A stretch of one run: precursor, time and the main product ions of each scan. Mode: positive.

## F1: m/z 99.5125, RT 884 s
m/z, rel_int
98.009, 0.145
97.010, 1.000
96.009, 0.590
90.947, 0.039
88.025, 0.068
88.004, 0.456
87.005, 0.796
78.999, 0.039
77.999, 0.059

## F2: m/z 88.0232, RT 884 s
m/z, rel_int
86.006, 1.000
85.988, 0.148
82.996, 0.235
79.022, 0.288
78.000, 0.181

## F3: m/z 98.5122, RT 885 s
m/z, rel_int
97.010, 0.100
96.009, 1.000
95.010, 0.032
88.004, 0.066
87.004, 0.975
86.006, 0.057

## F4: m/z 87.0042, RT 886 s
m/z, rel_int
87.005, 0.381
86.007, 1.000
85.987, 0.280

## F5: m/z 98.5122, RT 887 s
m/z, rel_int
97.008, 0.038
96.009, 0.858
95.011, 0.077
90.947, 0.041
87.004, 1.000
77.999, 0.063

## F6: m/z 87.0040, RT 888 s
m/z, rel_int
87.004, 1.000
77.999, 0.660

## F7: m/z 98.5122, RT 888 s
m/z, rel_int
97.010, 0.031
96.010, 0.920
95.013, 0.112
90.947, 0.045
87.004, 1.000
86.007, 0.069
77.999, 0.085

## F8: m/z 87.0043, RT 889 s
m/z, rel_int
87.003, 1.000
85.004, 0.226
77.001, 0.252

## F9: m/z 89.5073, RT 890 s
m/z, rel_int
87.004, 1.000
86.006, 0.113
77.999, 0.088

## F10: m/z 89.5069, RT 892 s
m/z, rel_int
87.004, 1.000
86.006, 0.135

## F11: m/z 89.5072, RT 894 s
m/z, rel_int
87.004, 1.000
86.006, 0.134
77.999, 0.117

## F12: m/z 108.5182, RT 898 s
m/z, rel_int
105.015, 0.094
99.949, 0.134
96.010, 0.448
95.011, 0.056
90.948, 0.110
87.004, 1.000
86.007, 0.116
78.000, 0.082

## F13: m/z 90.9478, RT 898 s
m/z, rel_int
90.948, 0.409
89.000, 0.047
88.946, 0.039
88.024, 0.083
87.004, 1.000
81.937, 0.044

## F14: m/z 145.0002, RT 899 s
m/z, rel_int
139.017, 0.120
132.954, 0.082
131.960, 0.293
128.953, 0.135
126.968, 0.111
123.965, 0.188
123.017, 0.120
121.965, 0.461
119.967, 0.207
119.884, 0.207
118.943, 0.106
117.980, 0.149
116.972, 0.289
115.970, 0.154
114.965, 0.149
113.964, 0.077
105.933, 0.111
104.953, 0.135
102.955, 0.120
102.014, 0.178
101.951, 0.111
99.004, 0.115
97.968, 0.135
97.008, 0.087
90.894, 0.125
84.960, 1.000

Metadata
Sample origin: Mus musculus
Acquired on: maXis
Preparation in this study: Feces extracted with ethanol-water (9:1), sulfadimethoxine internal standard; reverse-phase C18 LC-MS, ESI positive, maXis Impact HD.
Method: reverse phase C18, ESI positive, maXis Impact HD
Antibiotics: none
Material: feces
Extract: ethanol-water (9:1)
Strain: C57Bl/6
Time: 6 months
Treatment: normal chow diet
Health: NASH, HCC
Data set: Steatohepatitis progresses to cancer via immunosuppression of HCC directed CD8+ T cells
